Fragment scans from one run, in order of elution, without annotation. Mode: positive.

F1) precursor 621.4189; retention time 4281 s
59.0499=1, 67.0980=1, 80.9484=1, 90.9771=4, 158.9647=1, 226.9514=1, 306.3155=2, 318.3154=14, 319.3190=4, 336.3257=2, 553.4599=7, 554.4637=1, 621.4187=100

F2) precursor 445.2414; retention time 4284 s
59.0499=3, 73.0474=8, 80.9483=3, 82.9455=3, 86.0970=7, 90.9771=22, 91.0579=32, 149.0448=5, 158.9642=4, 167.0554=19, 184.0732=3, 220.8847=3, 225.0421=5, 229.1051=3, 247.0948=3, 263.0898=2, 273.1676=5, 287.1454=3, 294.9566=4, 313.1989=3, 324.9860=2, 341.0185=2, 342.9976=4, 345.1881=100, 346.1905=7, 355.2080=5, 359.0284=40, 360.0274=8

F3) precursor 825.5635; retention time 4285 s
59.0499=5, 69.0704=2, 80.9485=2, 81.0704=2, 86.0971=20, 90.9771=10, 104.1072=3, 146.9819=9, 158.9641=5, 167.9801=2, 184.0735=100, 185.0773=5, 213.0530=5, 216.9232=4, 226.9520=11, 245.0781=2, 257.0786=2, 271.0948=9, 287.0887=10, 641.5398=2, 687.4739=2, 689.4907=5, 735.5211=2, 747.5348=11, 748.5339=3, 762.5595=3, 763.5239=4, 795.5450=7

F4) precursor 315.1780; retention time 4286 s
90.9772=12, 102.9481=1, 116.9637=1, 144.9944=1, 163.0056=1, 215.0876=1, 218.1891=1, 240.2327=1, 254.2099=21, 254.2462=11, 255.1561=1, 255.2149=2, 255.2488=1, 268.2616=1, 269.2670=6, 270.2413=1, 270.2686=1, 315.1766=100

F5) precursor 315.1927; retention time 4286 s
57.0703=2, 62.9822=3, 66.9606=4, 80.9482=2, 90.9772=52, 102.9486=6, 116.9634=3, 118.9428=3, 144.9945=4, 159.0125=3, 163.0057=6, 197.9199=2, 215.0882=4, 218.1890=4, 240.2326=6, 254.2100=100, 254.2464=51, 255.1567=4, 255.2147=7, 255.2489=4, 268.2613=3, 269.2670=30, 270.2411=3, 270.2689=4

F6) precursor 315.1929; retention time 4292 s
80.9480=3, 90.9772=38, 102.9486=7, 116.9638=4, 144.9945=5, 163.0061=7, 218.1886=4, 240.2326=6, 254.2101=100, 254.2465=51, 255.1566=7, 255.2149=9, 255.2496=4, 268.2624=4, 269.2668=27, 270.2685=4

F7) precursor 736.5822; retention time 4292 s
57.0706=1, 59.0499=3, 71.0861=1, 80.9484=1, 83.0861=1, 90.9773=5, 120.9666=5, 146.9822=3, 164.0082=4, 184.0732=8, 226.9530=3, 313.2726=1, 318.3158=1, 408.2580=6, 595.4731=5, 668.5952=100, 669.5973=22

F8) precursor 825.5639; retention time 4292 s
59.0500=6, 69.0704=2, 80.9486=7, 86.0971=11, 90.9774=8, 95.0860=2, 97.1017=2, 104.1078=2, 146.9821=9, 158.9640=3, 184.0735=100, 185.0775=3, 185.9890=2, 226.9522=7, 243.0635=3, 245.0784=2, 257.0792=2, 271.0949=3, 287.0887=3, 288.9224=2, 689.4918=3, 747.5407=10, 748.5345=3, 758.4688=2, 763.5272=2, 795.5511=8, 796.5532=3, 825.5549=23

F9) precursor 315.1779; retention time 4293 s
57.0704=1, 62.9824=1, 67.1011=1, 90.9773=8, 102.9487=1, 116.9637=1, 144.9947=1, 159.0125=1, 163.0055=1, 215.0890=1, 218.1888=1, 220.8828=1, 240.2318=1, 254.2101=23, 254.2465=12, 255.1567=1, 255.2148=2, 255.2501=1, 268.2620=1, 269.2670=7, 270.2413=1, 270.2688=1, 315.1768=100

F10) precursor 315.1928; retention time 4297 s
57.0704=5, 66.9238=4, 90.9772=33, 102.9487=6, 116.9634=4, 144.9947=4, 163.0055=7, 215.0878=4, 218.1900=3, 240.2330=6, 254.2099=100, 254.2463=51, 255.1566=5, 255.2144=7, 255.2501=4, 268.2617=4, 269.2669=28, 270.2412=3, 270.2686=4

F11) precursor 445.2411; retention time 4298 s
57.0706=1, 59.0498=2, 73.0475=11, 80.9482=4, 86.0968=3, 90.9772=19, 91.0579=40, 149.0451=7, 158.9636=4, 167.0555=21, 172.9802=1, 220.8835=3, 225.0430=6, 229.1043=2, 247.0939=2, 273.1671=6, 273.9446=1, 275.9383=4, 294.9560=3, 313.1977=4, 324.9878=2, 341.0179=1, 342.9977=5, 345.1884=100, 346.1924=10, 355.2102=5, 359.0287=45, 360.0288=9

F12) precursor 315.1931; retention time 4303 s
57.0707=3, 80.9483=3, 90.9773=32, 102.9487=6, 116.9642=3, 144.9954=3, 163.0062=7, 215.0902=3, 218.1908=4, 220.8842=3, 240.2324=4, 254.2120=100, 254.2483=51, 255.1565=5, 255.2148=7, 255.2511=4, 268.2642=4, 269.2670=27, 270.2442=2, 270.2704=4

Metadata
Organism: Bathymodiolus puteoserpentis
MS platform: Q Exactive
Preparation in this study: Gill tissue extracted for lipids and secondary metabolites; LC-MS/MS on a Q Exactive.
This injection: material: gill tissue
Project: Bathymodiolus comp
Keywords: metabolomics
